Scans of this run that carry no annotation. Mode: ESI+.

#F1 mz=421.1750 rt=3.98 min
intense, >33%: 91.052 99.011 99.055 127.076 142.131 149.021 161.135 167.032 173.017 174.058 190.093 203.062 207.065 229.089 273.125 273.137 292.130 302.119 322.144 340.169 345.224 350.194 363.186 363.207 376.228 377.200 394.226 403.135

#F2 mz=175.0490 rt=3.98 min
intense, >33%: 115.055 117.063 131.073 132.080 133.024 134.092 143.071 146.094 160.106 | moderate, 8-33%: 62.015 77.043 78.051 94.067 117.054 117.076 118.039 121.091 122.983 130.079 134.104 143.081 145.064 145.090 160.061 161.028 161.052 161.121 161.139

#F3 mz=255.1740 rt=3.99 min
intense, >33%: 110.097 128.114 241.028 | moderate, 8-33%: 77.038 81.074 91.039 100.074 100.109 113.100 128.038 128.105 129.118 135.081 139.140 154.066 155.113 157.066 157.133 166.131 173.018 174.093 181.018 183.047 188.999 210.128 235.002 237.198 241.040

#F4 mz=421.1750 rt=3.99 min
intense, >33%: 149.028 157.073 174.147 175.158 185.074 185.174 190.105 203.054 207.064 210.020 213.114 226.081 249.158 252.093 269.119 282.118 293.154 321.165 324.912 340.169 363.191 363.208 364.196 376.225 395.220 404.207 404.296 421.180

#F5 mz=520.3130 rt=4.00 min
intense, >33%: 117.049 125.100 156.136 207.068 277.191 289.112 318.092 320.152 324.170 327.154 355.893 358.254 395.216 400.076 401.110 455.553 458.226 460.294 463.165 484.217 503.137 | moderate, 8-33%: 185.133 254.948 376.212 387.089 458.173 462.327 503.319

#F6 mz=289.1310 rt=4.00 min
intense, >33%: 67.058 83.047 101.067 108.084 111.045 144.042 149.073 150.093 156.086 157.091 160.109 190.090 191.101 197.112 198.139 206.036 206.119 208.135 210.119 210.128 229.166 243.147 245.191 247.082 271.080 272.128 272.161 272.201

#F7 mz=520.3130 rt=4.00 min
intense, >33%: 120.078 124.080 184.139 215.130 240.156 257.173 262.154 262.168 269.014 285.119 305.102 333.187 352.137 358.249 358.283 378.173 401.043 415.061 452.670 460.290 463.201 475.125 475.199 483.085 485.072 502.214 503.157 503.280

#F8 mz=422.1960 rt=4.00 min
intense, >33%: 100.116 109.070 112.115 125.104 128.057 149.021 151.114 168.038 169.071 176.113 207.062 207.073 208.167 210.105 218.115 222.158 229.133 232.076 234.118 311.182 321.060 337.166 341.130 356.657 364.203 365.086 377.222 387.193

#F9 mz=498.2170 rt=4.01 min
intense, >33%: 117.057 140.066 185.081 211.037 226.179 231.104 231.225 235.979 239.260 249.091 265.066 288.187 289.133 303.211 340.262 343.154 355.113 356.122 393.152 414.306 414.495 415.914 423.122 436.197 437.182 470.382 480.112 481.197

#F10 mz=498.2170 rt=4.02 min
intense, >33%: 115.086 116.073 118.098 147.084 154.057 182.067 210.101 213.069 215.087 241.191 256.036 260.155 277.062 283.076 323.216 368.189 396.206 397.221 412.275 416.477 417.139 438.221 453.203 481.101 481.250 | moderate, 8-33%: 196.141 401.848 437.180

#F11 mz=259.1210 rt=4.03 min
intense, >33%: 158.096 178.090 | moderate, 8-33%: 67.059 68.055 98.099 115.968 116.993 123.055 150.087 155.095 156.086 157.067 157.083 158.066 159.054 162.000 163.087 174.101 174.152 177.081 178.126 179.092 186.104 187.076 188.110 213.092 215.094 245.150

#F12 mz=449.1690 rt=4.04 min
intense, >33%: 226.141 234.134 303.100 305.180 319.138 321.187 333.162 359.169 387.196 433.051 449.164 | moderate, 8-33%: 90.055 109.069 128.072 162.062 167.106 186.165 192.155 231.089 254.164 318.110 348.116 349.783 352.270 369.167 432.252 434.163 441.419

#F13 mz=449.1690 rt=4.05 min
intense, >33%: 95.060 99.011 123.093 149.028 186.137 192.167 271.092 307.054 309.139 319.137 350.187 369.109 403.282 | moderate, 8-33%: 84.092 114.097 121.045 121.108 127.071 162.041 173.043 189.069 208.046 225.115 277.092 297.968 333.085 393.125 404.102

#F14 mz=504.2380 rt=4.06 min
intense, >33%: 103.040 103.079 | moderate, 8-33%: 110.034 116.110 129.073 133.088 163.085 165.098 172.018 215.063 235.126 267.120 289.019 314.117 317.082 339.858 346.075 368.148 404.715 441.096 447.150 458.144 475.222 486.196 486.260 487.206 488.173 504.239

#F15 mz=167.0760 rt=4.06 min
intense, >33%: 84.958 84.966 127.058 | moderate, 8-33%: 77.042 78.048 79.053 79.059 81.058 87.026 91.054 93.040 140.052 | faint, <8%: 85.943 93.065 105.036 105.076 108.045 108.086 108.960 115.054 116.067 121.070 121.100 124.056 132.048 140.060 152.057 153.047

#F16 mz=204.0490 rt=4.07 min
intense, >33%: 122.097 123.056 160.076 202.065 | moderate, 8-33%: 78.038 79.052 91.054 104.057 105.069 106.060 107.075 107.087 115.054 120.043 123.039 128.056 132.079 132.086 143.087 145.095 157.109 159.116 160.084 160.117 161.079 161.086 175.068 176.104

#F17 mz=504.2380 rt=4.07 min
intense, >33%: 103.039 103.085 129.103 133.090 149.074 156.138 166.091 174.058 174.152 192.100 192.166 213.008 245.122 273.106 279.137 331.997 363.128 459.083 487.210 487.296 504.240 | moderate, 8-33%: 103.045 166.024 185.124 257.074 331.163 344.098 447.156

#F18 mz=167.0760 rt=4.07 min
intense, >33%: 84.959 84.965 | moderate, 8-33%: 81.071 109.101 127.052 127.059 | faint, <8%: 77.040 79.055 83.049 91.059 92.054 95.088 107.061 107.084 108.087 109.066 119.076 121.099 122.072 123.088 125.040 127.043 133.060 140.048 140.055 151.054 153.067 165.064

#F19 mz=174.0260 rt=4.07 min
intense, >33%: 131.040 131.072 | moderate, 8-33%: 90.051 91.054 103.060 115.058 117.059 117.067 119.052 119.060 119.085 128.065 129.069 130.065 132.070 132.080 142.075 144.048 144.082 145.091 146.064 146.099 146.107 158.094 159.027 159.070 159.103 172.122

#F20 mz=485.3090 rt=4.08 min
intense, >33%: 210.150 337.212 341.247 450.288 468.315 | moderate, 8-33%: 114.090 128.072 157.056 174.144 227.171 244.199 251.182 270.170 301.073 305.127 319.054 323.239 336.234 337.227 354.244 355.244 356.042 358.271 388.202 404.124 437.147 467.192 467.247

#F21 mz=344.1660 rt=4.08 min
intense, >33%: 257.159 257.168 | moderate, 8-33%: 70.067 95.091 112.113 153.087 158.125 173.029 187.124 200.075 231.084 242.153 246.227 262.105 262.117 263.146 267.203 344.169 | faint, <8%: 83.086 107.062 148.035 175.083 230.137 256.147 257.094 262.097 262.138 262.156

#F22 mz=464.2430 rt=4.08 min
intense, >33%: 446.260 447.270 | moderate, 8-33%: 98.099 112.116 173.062 174.139 190.154 210.172 318.095 337.206 384.137 406.183 464.241 | faint, <8%: 134.070 152.057 241.056 246.063 249.160 253.059 281.153 309.126 336.103 337.224 338.171 365.047 377.209 406.252 436.212

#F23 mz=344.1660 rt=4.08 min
intense, >33%: 257.166 | moderate, 8-33%: 120.087 149.022 160.068 166.083 175.085 210.101 231.080 231.091 250.018 258.160 258.177 262.105 262.118 263.143 273.018 327.160 | faint, <8%: 127.073 152.107 160.114 167.035 169.110 173.079 228.175 244.151 258.080 326.248 327.171

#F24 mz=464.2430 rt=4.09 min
intense, >33%: 446.264 464.236 | moderate, 8-33%: 112.109 171.071 174.152 174.158 188.077 206.063 282.202 318.188 319.130 328.150 378.169 409.045 420.210 446.229 447.257 447.276 | faint, <8%: 101.066 145.105 183.130 223.135 271.169 285.165 320.147 332.202 361.088 406.262

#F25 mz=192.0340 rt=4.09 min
intense, >33%: 117.058 119.051 121.031 121.065 133.052 146.062 148.075 149.026 | moderate, 8-33%: 77.038 91.055 93.035 98.099 104.048 105.057 106.064 107.048 108.078 108.084 110.102 111.097 116.048 119.085 131.067 132.041 132.047 147.087 162.088 162.095

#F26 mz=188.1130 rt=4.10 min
intense, >33%: 115.056 119.088 132.083 159.107 160.111 172.110 | moderate, 8-33%: 84.987 91.064 96.046 114.038 115.040 115.050 128.051 128.063 139.010 144.076 144.082 145.094 146.034 146.094 147.032 147.070 147.083 148.108 158.097 160.120 170.068 186.121

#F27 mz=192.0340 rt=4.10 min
intense, >33%: 117.059 119.049 121.026 132.046 133.054 146.061 149.021 149.027 | moderate, 8-33%: 65.039 79.062 91.054 94.065 105.061 105.070 106.068 116.047 118.060 118.067 121.035 121.068 133.048 134.060 146.094 148.073 149.035 149.080 150.094 151.062

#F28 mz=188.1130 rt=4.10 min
intense, >33%: 101.965 105.070 117.072 127.057 129.072 130.083 142.074 144.082 158.096 160.081 160.109 160.119 167.049 174.118 | moderate, 8-33%: 91.057 91.062 103.059 119.088 120.040 120.046 130.066 141.067 143.084 145.088 146.093 160.074 171.105 172.086

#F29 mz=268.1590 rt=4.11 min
intense, >33%: 78.048 98.061 121.065 125.100 138.091 150.096 151.086 153.058 182.019 194.125 206.121 221.142 253.111 | moderate, 8-33%: 79.059 100.080 107.083 107.092 127.076 144.097 150.118 152.058 165.085 166.118 166.131 167.070 197.070 206.110 208.096

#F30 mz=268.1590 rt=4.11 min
intense, >33%: 58.068 97.002 98.063 100.079 107.078 107.086 121.064 121.101 142.085 143.034 145.103 149.023 149.101 150.097 151.106 163.096 187.119 194.115 206.119 221.150 251.059 | moderate, 8-33%: 95.087 149.032 167.070 194.101 205.109 207.104 229.048

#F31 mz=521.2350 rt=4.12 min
intense, >33%: 113.034 163.121 177.097 193.104 207.067 231.107 233.097 244.118 247.113 251.056 266.093 279.096 294.121 314.991 320.083 326.036 330.184 334.153 339.203 346.042 408.192 422.151 452.162 457.205 461.206 504.312 505.128 505.255

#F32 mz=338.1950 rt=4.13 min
intense, >33%: 137.091 137.097 161.096 179.108 256.102 | moderate, 8-33%: 88.084 112.117 119.085 121.066 147.024 150.094 150.132 151.114 158.160 162.092 175.112 175.123 178.124 180.106 181.050 197.129 210.145 220.134 221.120 238.144 281.101 297.167 338.190

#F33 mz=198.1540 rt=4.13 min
intense, >33%: 59.024 79.054 81.071 81.078 91.054 97.978 98.064 115.053 116.033 116.071 116.984 124.039 128.074 129.075 135.081 139.080 142.075 151.063 161.033 168.084 170.101 173.126 183.110 | moderate, 8-33%: 77.042 99.076 104.060 111.106 116.115

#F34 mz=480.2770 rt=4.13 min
intense, >33%: 84.045 140.118 149.070 157.055 177.078 179.097 199.032 207.063 207.078 223.182 235.151 243.084 256.024 267.704 291.092 324.130 363.113 372.145 379.186 382.097 391.123 394.089 398.183 399.032 401.177 418.113 424.127 463.238

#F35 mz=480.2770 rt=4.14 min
intense, >33%: 94.069 149.025 253.155 376.221 421.194 480.277 | moderate, 8-33%: 112.115 140.075 141.008 152.078 152.096 158.127 189.083 205.069 205.990 223.098 244.155 334.109 335.214 348.197 365.125 383.069 401.255 420.214 437.191 439.113 462.261 475.141

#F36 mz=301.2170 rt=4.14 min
intense, >33%: 100.114 | moderate, 8-33%: 121.099 138.127 166.122 220.138 265.225 265.233 | faint, <8%: 93.071 93.081 98.094 101.112 112.117 120.094 120.999 121.108 138.136 138.142 139.112 144.053 145.070 150.141 181.067 195.149 202.121 219.081 220.108 230.119 265.247

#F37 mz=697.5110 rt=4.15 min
intense, >33%: 697.520 | faint, <8%: 185.169 191.080 197.126 319.101 321.954 353.209 355.162 391.124 410.083 428.967 450.083 455.193 457.121 467.175 492.752 535.912 570.486 572.179 573.035 604.126 610.350 639.119 642.862 658.123 676.289 681.201 685.267

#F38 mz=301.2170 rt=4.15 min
intense, >33%: 100.111 100.117 265.232 | moderate, 8-33%: 101.119 117.136 125.099 138.127 139.111 156.146 165.082 173.108 176.074 181.068 201.105 272.164 | faint, <8%: 95.086 121.104 140.115 166.122 167.124 173.048 189.996 197.122 202.051 219.079 220.095 266.206 266.221

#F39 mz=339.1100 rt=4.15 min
intense, >33%: 149.025 322.265 | moderate, 8-33%: 95.048 112.117 119.090 134.104 137.099 149.034 152.106 165.095 176.998 177.094 192.069 198.115 221.093 222.113 222.146 232.169 240.082 253.070 256.152 257.196 258.139 265.096 299.152 321.041 321.123 321.229

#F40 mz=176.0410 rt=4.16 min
intense, >33%: 104.050 105.056 133.053 144.045 | moderate, 8-33%: 89.040 105.064 115.047 116.063 117.056 119.070 129.074 132.044 132.079 134.054 135.100 144.052 145.053 146.099 148.079 159.034 159.066 160.035 160.109 161.049 | faint, <8%: 77.043 133.012 160.119 162.044

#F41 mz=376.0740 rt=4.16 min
intense, >33%: 111.054 126.028 127.044 137.022 141.054 143.044 153.071 173.059 183.046 237.062 238.145 255.069 283.061 294.135 295.164 345.088 345.101 359.148 361.751 | moderate, 8-33%: 117.059 129.078 231.121 277.117 287.109 294.189 331.155 346.081 358.177

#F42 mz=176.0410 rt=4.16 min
intense, >33%: 104.052 105.056 133.052 | moderate, 8-33%: 91.054 91.059 116.057 132.041 144.041 144.049 145.088 160.116 161.044 | faint, <8%: 77.037 80.047 94.969 103.054 115.055 117.054 117.071 117.078 118.068 120.078 131.049 133.082 134.058 146.092 146.099 160.038

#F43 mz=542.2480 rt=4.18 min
intense, >33%: 190.058 207.068 275.082 309.188 322.047 323.158 336.203 371.251 400.186 425.320 442.110 456.175 501.155 507.311 524.256 525.323 527.746 | moderate, 8-33%: 114.089 201.024 252.165 267.153 274.073 290.197 330.184 391.075 437.735 497.211 525.111

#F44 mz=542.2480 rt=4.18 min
intense, >33%: 169.067 204.981 221.163 237.094 244.096 259.955 267.023 343.085 400.203 425.320 426.093 432.150 453.338 460.217 471.355 479.206 506.111 506.190 513.214 524.093 525.098 525.376 | moderate, 8-33%: 207.066 373.112 407.167 434.346 453.131 498.141

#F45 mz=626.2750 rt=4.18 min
intense, >33%: 215.089 242.176 253.047 293.111 298.158 321.114 352.179 358.110 438.184 468.148 497.198 503.211 518.681 541.180 553.266 608.213 | moderate, 8-33%: 139.080 207.062 315.071 351.084 365.098 376.189 384.017 401.011 525.291 583.286 591.308 594.261

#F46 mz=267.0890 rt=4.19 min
intense, >33%: 90.969 236.125 | moderate, 8-33%: 93.070 120.079 120.092 123.086 129.073 132.047 133.054 133.100 140.048 141.068 149.069 161.049 161.095 168.105 176.056 181.058 185.074 190.127 191.030 191.043 194.028 194.036 208.132 208.141 219.024 232.178

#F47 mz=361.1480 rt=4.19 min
intense, >33%: 189.059 189.068 257.131 262.073 272.146 272.160 | moderate, 8-33%: 116.107 136.085 144.079 153.096 174.091 183.123 189.086 199.083 207.063 221.054 233.134 235.951 258.134 273.157 277.103 279.093 279.134 280.148 285.165 321.046 333.015 344.190

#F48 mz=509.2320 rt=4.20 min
intense, >33%: 129.048 159.084 191.145 224.125 226.195 237.038 237.057 238.118 239.069 250.122 260.130 272.107 278.062 363.165 364.123 373.039 394.193 411.679 422.204 434.160 434.180 446.184 447.199 451.011 467.260 490.283 491.204 492.224

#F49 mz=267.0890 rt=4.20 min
intense, >33%: 90.965 90.972 176.059 194.029 | moderate, 8-33%: 81.991 83.055 91.058 107.088 109.060 120.082 132.044 133.055 135.091 144.068 148.026 161.040 161.050 176.017 176.026 185.073 191.039 201.022 208.129 208.139 219.019 219.031 221.130 236.129

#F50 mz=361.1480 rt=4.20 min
intense, >33%: 112.115 123.045 141.058 145.056 149.023 162.108 165.026 175.053 189.061 189.071 190.072 206.141 232.106 235.147 256.094 258.186 261.105 262.143 263.057 267.901 279.133 279.158 310.094 321.125 321.139 331.172 343.160 361.149

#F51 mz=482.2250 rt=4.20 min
intense, >33%: 112.114 322.115 482.229 | moderate, 8-33%: 70.065 154.971 181.138 207.072 227.088 243.087 279.140 287.097 323.124 331.196 342.180 353.140 354.142 355.152 371.036 386.130 414.211 434.149 439.725 439.758 451.229 464.256 464.282 465.221 473.155

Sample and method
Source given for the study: cover crops
Preparation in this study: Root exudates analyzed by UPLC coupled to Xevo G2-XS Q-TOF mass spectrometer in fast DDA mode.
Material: root exudate
Title: CoverCrop RootExudates LCMS/MS DDA
